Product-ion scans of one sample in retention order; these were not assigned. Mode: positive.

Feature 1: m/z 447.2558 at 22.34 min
# Large (25-100%)
149.028, 153.044, 191.007, 207.028, 288.130, 342.998, 370.196, 429.231, 429.266
# Medium (5-25%)
401.150

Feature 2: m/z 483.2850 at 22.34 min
# Large (25-100%)
483.282
# Medium (5-25%)
265.127, 437.280, 438.197, 465.283
# Small (0-5%)
144.099, 211.059, 296.149, 365.190, 369.208

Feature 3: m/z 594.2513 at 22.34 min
# Large (25-100%)
221.076, 237.065, 268.007, 355.065, 356.081, 366.118, 479.184
# Medium (5-25%)
209.077, 442.148, 466.148

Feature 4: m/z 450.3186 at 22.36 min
# Large (25-100%)
450.316
# Medium (5-25%)
300.164, 316.222, 432.290
# Small (0-5%)
95.089, 165.083, 199.107, 290.174, 324.118, 432.314

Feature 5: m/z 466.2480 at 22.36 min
# Large (25-100%)
81.069, 167.056, 236.087, 266.148, 295.174, 309.169, 370.204, 378.126, 403.226, 466.241

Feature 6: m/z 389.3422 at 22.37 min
# Large (25-100%)
163.107, 251.968, 268.005, 356.065, 372.102
# Medium (5-25%)
73.046, 207.026, 250.963, 266.997, 356.080

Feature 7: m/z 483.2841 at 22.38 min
# Large (25-100%)
350.174, 367.137, 393.223, 425.235, 465.258
# Medium (5-25%)
481.747

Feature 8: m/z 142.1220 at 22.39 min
# Large (25-100%)
55.937, 56.944, 72.937
# Medium (5-25%)
68.938, 71.931, 71.953, 100.932

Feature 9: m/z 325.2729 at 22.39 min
# Large (25-100%)
81.064, 121.094
# Medium (5-25%)
69.073

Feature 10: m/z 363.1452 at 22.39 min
# Large (25-100%)
140.915, 153.057, 217.048, 266.132

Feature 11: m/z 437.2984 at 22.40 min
# Large (25-100%)
84.078, 130.089, 133.106, 419.287
# Medium (5-25%)
149.023, 150.027, 419.304

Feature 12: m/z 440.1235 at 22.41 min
# Large (25-100%)
70.068, 209.130, 355.062, 399.118
# Medium (5-25%)
116.069, 166.988, 339.158, 404.104, 422.152

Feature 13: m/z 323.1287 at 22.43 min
# Large (25-100%)
79.053, 81.069, 96.051, 142.078, 282.089, 282.112, 305.171
# Medium (5-25%)
69.074, 189.071, 220.103

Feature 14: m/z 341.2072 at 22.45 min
# Large (25-100%)
70.067, 86.098, 116.071
# Medium (5-25%)
57.074, 85.065, 152.061, 167.084, 198.149
# Small (0-5%)
69.071, 265.063

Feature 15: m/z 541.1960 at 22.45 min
# Large (25-100%)
175.016, 467.144
# Medium (5-25%)
72.083, 86.097

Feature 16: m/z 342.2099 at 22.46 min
# Large (25-100%)
70.067, 86.095, 116.074, 117.081, 182.067, 261.182, 296.166
# Medium (5-25%)
71.067, 85.064, 117.070

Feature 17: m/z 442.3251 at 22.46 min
# Large (25-100%)
67.058, 70.071, 112.086, 169.081, 379.263
# Medium (5-25%)
70.065

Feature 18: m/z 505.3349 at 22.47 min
# Large (25-100%)
227.133, 325.283, 459.167, 505.332
# Medium (5-25%)
95.089, 123.076, 271.251, 307.273, 351.176

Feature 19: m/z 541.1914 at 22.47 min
# Large (25-100%)
411.103, 467.176, 541.189
# Medium (5-25%)
181.024, 369.185

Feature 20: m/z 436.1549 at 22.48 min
# Large (25-100%)
149.025, 367.133

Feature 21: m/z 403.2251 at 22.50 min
# Large (25-100%)
256.166, 403.230
# Medium (5-25%)
70.064, 120.083

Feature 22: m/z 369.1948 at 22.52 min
# Large (25-100%)
137.028, 225.079, 237.086, 251.095, 282.091, 300.121, 333.175, 351.181, 351.192, 351.219

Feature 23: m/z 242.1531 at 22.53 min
# Large (25-100%)
55.933, 56.944, 150.089, 181.088, 184.112, 208.113, 210.124
# Medium (5-25%)
97.965, 100.930, 115.050

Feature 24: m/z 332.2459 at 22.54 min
# Large (25-100%)
72.941, 98.984

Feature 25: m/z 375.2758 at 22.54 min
# Large (25-100%)
67.059, 81.069, 173.062, 195.080, 219.087, 243.208, 268.997, 270.987, 357.279, 359.066

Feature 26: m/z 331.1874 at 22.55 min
# Large (25-100%)
98.986, 331.187
# Medium (5-25%)
195.042
# Small (0-5%)
195.127, 313.036

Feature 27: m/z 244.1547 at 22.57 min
# Large (25-100%)
57.073, 86.098
# Medium (5-25%)
69.073, 85.067, 132.101, 198.141
# Small (0-5%)
81.071, 91.055

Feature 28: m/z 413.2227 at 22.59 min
# Large (25-100%)
353.202, 367.180
# Medium (5-25%)
211.067, 317.177, 335.181, 335.206, 351.192, 367.200, 395.219
# Small (0-5%)
290.096

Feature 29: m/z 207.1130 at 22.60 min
# Large (25-100%)
190.998
# Medium (5-25%)
56.970, 71.950, 98.967, 110.974, 134.996, 147.910
# Small (0-5%)
67.934, 91.055

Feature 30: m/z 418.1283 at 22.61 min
# Large (25-100%)
177.055, 347.217, 418.128
# Medium (5-25%)
89.046, 125.100, 145.027, 211.067, 211.132, 268.058, 354.167

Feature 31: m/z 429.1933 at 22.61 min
# Large (25-100%)
351.165, 369.170, 369.195
# Medium (5-25%)
211.065, 281.084, 331.135, 368.174, 384.140, 411.167, 429.194

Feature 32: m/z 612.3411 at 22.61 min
# Large (25-100%)
207.033, 211.064, 267.006, 283.046, 369.197, 612.339
# Medium (5-25%)
73.046, 222.093, 333.187, 357.083

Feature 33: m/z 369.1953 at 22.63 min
# Large (25-100%)
211.061, 333.171, 351.178, 369.198
# Medium (5-25%)
181.047, 197.006, 225.075, 237.090, 240.065, 351.197

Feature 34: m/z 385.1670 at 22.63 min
# Large (25-100%)
227.030, 349.134, 349.151, 367.164
# Medium (5-25%)
72.943, 181.022, 209.028, 225.013, 237.008, 239.024

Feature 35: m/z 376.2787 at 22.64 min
# Large (25-100%)
137.132, 171.099, 199.080, 200.069, 277.210, 280.236, 295.232, 313.234
# Medium (5-25%)
67.058, 123.116

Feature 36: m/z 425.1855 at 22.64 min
# Large (25-100%)
227.036, 244.045, 338.143, 389.177
# Medium (5-25%)
108.972, 114.952, 209.021, 228.047, 335.205, 335.223

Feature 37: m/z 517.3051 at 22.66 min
# Large (25-100%)
213.126, 423.120
# Medium (5-25%)
192.101, 425.124, 481.264
# Small (0-5%)
70.068

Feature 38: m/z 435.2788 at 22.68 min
# Large (25-100%)
279.231, 297.240
# Medium (5-25%)
98.986, 212.059, 261.228, 417.210
# Small (0-5%)
144.086

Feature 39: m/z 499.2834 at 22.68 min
# Large (25-100%)
499.281
# Medium (5-25%)
237.065, 389.118
# Small (0-5%)
84.052

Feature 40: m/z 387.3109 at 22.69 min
# Large (25-100%)
279.226, 370.172, 387.313
# Medium (5-25%)
67.061, 81.070, 169.127, 180.960
# Small (0-5%)
95.090

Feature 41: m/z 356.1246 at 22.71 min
# Large (25-100%)
221.061, 225.085, 237.051, 253.076, 293.089, 309.081, 356.123
# Medium (5-25%)
291.063, 295.075, 307.092

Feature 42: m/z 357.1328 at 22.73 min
# Large (25-100%)
165.063, 194.076, 250.065, 251.073, 265.083, 265.092, 267.079, 293.074, 357.129
# Medium (5-25%)
205.060

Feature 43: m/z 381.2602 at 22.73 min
# Large (25-100%)
381.262
# Medium (5-25%)
150.984, 321.128
# Small (0-5%)
95.084, 249.077

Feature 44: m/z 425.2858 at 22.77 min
# Large (25-100%)
227.039, 244.033, 335.221
# Medium (5-25%)
152.000, 179.010, 209.032, 226.043, 228.051, 241.021, 337.211

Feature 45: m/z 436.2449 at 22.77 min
# Large (25-100%)
149.022
# Medium (5-25%)
418.239

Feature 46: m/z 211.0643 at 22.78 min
# Large (25-100%)
70.067, 98.065, 183.146
# Medium (5-25%)
67.057, 72.049, 86.096, 107.052, 137.068, 137.077, 163.043

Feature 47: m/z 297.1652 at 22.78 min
# Large (25-100%)
248.984, 265.012, 281.050
# Medium (5-25%)
73.045, 133.016, 178.998, 190.997, 192.980, 203.002, 205.022

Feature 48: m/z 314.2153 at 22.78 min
# Large (25-100%)
162.141, 278.216, 281.049, 296.219
# Medium (5-25%)
67.057, 95.084, 99.079, 141.122, 142.130, 296.234

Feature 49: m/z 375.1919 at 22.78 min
# Large (25-100%)
70.071, 120.085, 197.048, 217.097, 269.993, 357.209
# Medium (5-25%)
93.078, 116.074, 277.212

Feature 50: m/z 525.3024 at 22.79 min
# Large (25-100%)
525.300
# Medium (5-25%)
525.218, 525.252, 525.328
# Small (0-5%)
525.200, 525.233

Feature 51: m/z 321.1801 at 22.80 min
# Large (25-100%)
134.095, 162.084, 191.112, 275.171, 321.185
# Medium (5-25%)
140.147, 149.095, 247.169, 251.122, 303.140

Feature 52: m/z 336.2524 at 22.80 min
# Large (25-100%)
290.208, 308.213
# Medium (5-25%)
94.069, 122.055, 122.063, 136.076, 178.127, 179.133, 192.135, 262.222

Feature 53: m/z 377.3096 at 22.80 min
# Large (25-100%)
278.224, 359.213, 359.230

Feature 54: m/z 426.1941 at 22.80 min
# Large (25-100%)
227.035, 257.053, 349.144, 408.148
# Medium (5-25%)
114.946, 239.040

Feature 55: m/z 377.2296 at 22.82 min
# Large (25-100%)
278.215, 377.227
# Medium (5-25%)
243.109, 359.213, 359.226, 359.243
# Small (0-5%)
211.058

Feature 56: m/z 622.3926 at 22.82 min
# Large (25-100%)
622.394
# Medium (5-25%)
197.096, 505.304, 594.381
# Small (0-5%)
302.161

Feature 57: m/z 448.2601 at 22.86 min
# Large (25-100%)
105.036, 152.110, 224.098, 385.173, 385.189
# Medium (5-25%)
252.102, 295.240
# Small (0-5%)
70.064

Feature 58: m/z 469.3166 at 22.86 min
# Large (25-100%)
148.123, 169.074, 469.320
# Medium (5-25%)
93.068

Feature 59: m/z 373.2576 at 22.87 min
# Large (25-100%)
73.050, 248.991, 250.981, 251.965, 252.966, 267.005, 267.997, 268.997, 357.072
# Medium (5-25%)
267.025

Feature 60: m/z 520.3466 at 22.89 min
# Large (25-100%)
109.068, 282.057, 305.249, 485.286
# Medium (5-25%)
147.065, 177.165, 209.193, 281.053, 467.295, 485.319

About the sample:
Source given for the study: vinegar
MS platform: Agilent 5977B,  TripleTOF5600
Material: commercial vinegar
Dataset: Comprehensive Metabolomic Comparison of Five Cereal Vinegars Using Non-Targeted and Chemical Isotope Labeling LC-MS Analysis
